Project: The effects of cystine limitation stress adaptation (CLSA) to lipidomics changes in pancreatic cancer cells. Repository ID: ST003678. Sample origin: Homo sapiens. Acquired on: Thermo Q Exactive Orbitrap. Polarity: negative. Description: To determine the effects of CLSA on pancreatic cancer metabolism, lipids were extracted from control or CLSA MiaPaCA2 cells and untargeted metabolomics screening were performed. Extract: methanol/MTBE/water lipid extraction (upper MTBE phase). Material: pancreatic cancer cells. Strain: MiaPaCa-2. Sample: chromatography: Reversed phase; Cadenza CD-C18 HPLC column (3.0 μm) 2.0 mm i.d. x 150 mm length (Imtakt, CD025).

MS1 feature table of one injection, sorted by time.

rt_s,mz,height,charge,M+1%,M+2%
290,363.2314,1.6e5,-,-,-
290,355.0207,1.2e5,-,-,-
290,257.2126,1.2e5,-,-,-
290,401.2533,1.2e5,-,-,-
290,417.2138,9.6e4,-,-,-
290,425.2585,9.3e4,-,-,-
290,575.2724,8.7e4,-,-,-
290,503.2502,8.5e4,-,-,-
290,473.2032,8.4e4,-,-,-
290,577.2521,8.0e4,-,-,-
290,519.2087,7.1e4,-,-,-
290,259.1552,4.8e4,-,-,-
292,285.1346,1.4e5,-,-,-
292,321.1560,1.3e5,-,-,-
292,285.2074,1.3e5,-,-,-
292,489.2346,1.1e5,-,-,-
292,477.1983,1.1e5,-,-,-
292,445.1722,9.6e4,-,-,-
292,419.1564,9.5e4,-,-,-
292,165.0202,9.4e4,-,-,-
292,531.2452,9.3e4,-,-,-
292,415.1614,9.2e4,-,-,-
292,605.2826,7.3e4,-,-,-
292,307.0026,4.8e4,-,-,-
294,440.2661,2.8e5,1,23,-
294,413.2470,1.9e5,-,-,-
294,415.2707,1.6e5,-,-,-
294,189.0412,1.1e5,-,-,-
294,469.2846,9.6e4,-,-,-
294,563.2362,9.1e4,-,-,-
294,343.2494,7.8e4,-,-,-
294,529.2293,7.7e4,-,-,-
297,273.0168,1.5e5,-,-,-
297,634.3369,1.3e5,-,-,-
297,285.0982,1.2e5,-,-,-
297,491.2633,1.1e5,-,-,-
297,213.0161,1.0e5,-,-,-
297,565.2520,9.5e4,-,-,-
297,189.9220,9.1e4,-,-,-
297,144.0676,8.0e4,-,-,-
299,451.1828,8.8e4,-,-,-
299,520.2660,8.6e4,-,-,-
299,501.1970,8.6e4,-,-,-
299,443.1930,7.4e4,-,-,-
299,333.0184,7.0e4,-,-,-
299,293.1761,6.1e4,-,-,-
299,417.1400,6.1e4,-,-,-
299,415.2445,6.0e4,-,-,-
302,156.9819,8.7e4,-,-,-
302,459.1875,8.4e4,-,-,-
302,225.0774,8.1e4,-,-,-
302,322.1149,6.5e4,-,-,-
302,349.0134,6.0e4,-,-,-
303,301.2177,2.3e5,-,-,-
303,292.1921,8.9e4,-,-,-
303,391.0020,6.9e4,-,-,-
303,175.9603,6.6e4,-,-,-
303,595.2985,6.6e4,-,-,-
303,241.0336,6.3e4,-,-,-
303,495.2089,6.2e4,-,-,-
303,207.9318,6.1e4,-,-,-
306,429.2866,1.8e5,-,-,-
306,450.3596,1.5e5,-,-,-
306,313.1297,1.2e5,-,-,-
306,362.1548,6.3e4,-,-,-
306,494.2251,5.9e4,-,-,-
308,546.2817,1.2e5,-,-,-
308,503.1755,8.9e4,-,-,-
308,352.1256,6.8e4,-,-,-
308,243.1968,6.2e4,-,-,-
308,297.9593,6.1e4,-,-,-
308,424.1828,5.7e4,-,-,-
308,507.2453,5.7e4,-,-,-
308,257.0058,5.6e4,-,-,-
308,405.1407,5.1e4,-,-,-
311,466.2815,1.5e5,-,-,-
311,223.0205,8.9e4,-,-,-
311,305.0234,8.5e4,-,-,-
311,258.9163,6.1e4,-,-,-
311,471.1867,5.8e4,-,-,-
314,392.1565,1.3e5,-,-,-
314,466.3310,7.3e4,-,-,-
314,451.2193,6.9e4,-,-,-
314,480.2094,6.8e4,-,-,-
314,315.1818,6.0e4,-,-,-
314,497.2243,5.7e4,-,-,-
314,311.2231,5.2e4,-,-,-
314,323.0908,5.0e4,-,-,-
317,186.1143,5.6e4,-,-,-
317,349.1145,5.6e4,-,-,-
317,241.9966,5.4e4,-,-,-
319,592.3635,9.5e4,-,-,-
319,158.0832,9.4e4,-,-,-
319,189.9220,8.3e4,-,-,-
319,473.1653,5.8e4,-,-,-
319,153.0203,5.3e4,-,-,-
321,416.2662,1.2e5,-,-,-
321,213.0388,1.1e5,-,-,-
321,156.9819,1.0e5,-,-,-
321,150.0569,5.8e4,-,-,-
321,317.2338,5.0e4,-,-,-
324,389.2469,1.6e5,-,-,-
324,291.1089,1.2e5,-,-,-
324,553.3624,9.6e4,-,-,-
324,592.3252,7.1e4,-,-,-
324,531.2076,7.1e4,-,-,-
324,609.2798,6.3e4,-,-,-
324,391.2443,6.3e4,-,-,-
324,369.1562,5.7e4,-,-,-
324,241.1815,5.0e4,-,-,-
325,389.1076,6.2e4,-,-,-
325,487.2187,5.7e4,-,-,-
325,554.2482,5.7e4,-,-,-
325,168.9901,4.9e4,-,-,-
328,443.3023,7.8e4,-,-,-
328,593.2832,7.8e4,-,-,-
328,539.2712,6.7e4,-,-,-
328,402.0069,6.4e4,-,-,-
328,453.1982,5.6e4,-,-,-
328,607.2985,5.0e4,-,-,-
330,554.3481,7.7e4,-,-,-
330,415.1232,6.4e4,-,-,-
330,563.3452,6.2e4,-,-,-
330,271.1552,6.2e4,-,-,-
330,363.1304,5.4e4,-,-,-
330,376.1704,5.0e4,-,-,-
332,145.9246,9.1e4,-,-,-
332,505.1922,7.1e4,-,-,-
332,298.2472,6.3e4,-,-,-
332,341.1246,5.9e4,-,-,-
332,325.2753,5.3e4,-,-,-
332,232.0912,4.9e4,-,-,-
332,346.1595,4.9e4,-,-,-
332,379.1981,4.8e4,-,-,-
333,550.3516,1.8e5,1,39,-
333,239.2021,7.6e4,-,-,-
333,491.2499,5.1e4,-,-,-
333,436.1467,5.0e4,-,-,-
335,454.1938,7.3e4,-,-,-
335,545.2232,5.6e4,-,-,-
335,403.1236,5.4e4,-,-,-
335,247.0015,5.0e4,-,-,-
335,216.0136,4.9e4,-,-,-
335,468.1728,4.8e4,-,-,-
336,174.0861,6.1e4,-,-,-
336,504.3099,5.7e4,-,-,-
336,211.0619,5.2e4,-,-,-
336,269.1396,5.1e4,-,-,-
336,159.0084,4.8e4,-,-,-
336,440.1778,4.8e4,-,-,-
339,327.1455,7.6e4,-,-,-
339,186.0861,6.2e4,-,-,-
339,241.2179,5.9e4,-,-,-
339,391.0020,5.7e4,-,-,-
339,322.1149,5.6e4,-,-,-
339,191.0144,5.1e4,-,-,-
339,579.2671,4.9e4,-,-,-
341,144.9244,6.0e5,-,-,-
341,443.1547,9.2e4,-,-,-
341,242.1768,5.0e4,-,-,-
344,333.2077,1.3e5,1,37,-
344,189.9219,1.1e5,-,-,-
344,277.0931,8.2e4,-,-,-
344,306.1280,7.1e4,-,-,-
344,199.1348,6.4e4,-,-,-
344,419.2294,5.3e4,-,-,-
344,424.1829,4.9e4,-,-,-
344,361.2603,4.8e4,-,-,-
347,449.1669,6.5e4,-,-,-
349,594.3404,1.4e5,-,-,-
349,535.2397,9.2e4,-,-,-
349,555.2677,5.8e4,-,-,-
349,473.1655,5.7e4,-,-,-
349,172.0706,5.6e4,-,-,-
349,285.1711,5.5e4,-,-,-
350,165.0565,6.6e4,-,-,-
350,304.1125,5.6e4,-,-,-
354,504.2716,1.1e5,-,-,-
354,160.9757,6.3e4,-,-,-
354,351.1666,5.2e4,-,-,-
356,258.0385,8.1e4,-,-,-
356,329.2338,7.1e4,-,-,-
356,162.0207,6.5e4,-,-,-
356,221.0673,5.3e4,-,-,-
356,176.8442,5.3e4,-,-,-
356,255.1606,5.0e4,-,-,-
358,552.3673,4.4e5,1,26,-
358,190.9293,3.2e5,-,-,-
358,249.9784,1.5e5,-,-,-
358,146.9396,9.4e4,-,-,-
358,258.9162,7.2e4,-,-,-
358,507.2451,7.0e4,-,-,-
358,424.1471,6.8e4,-,-,-
358,348.1303,5.1e4,-,-,-
361,422.1675,6.7e4,-,-,-
361,233.0672,6.2e4,-,-,-
361,379.1980,5.3e4,-,-,-
362,425.2916,4.2e5,-,-,-
362,387.2761,1.9e5,-,-,-
362,554.3484,1.1e5,-,-,-
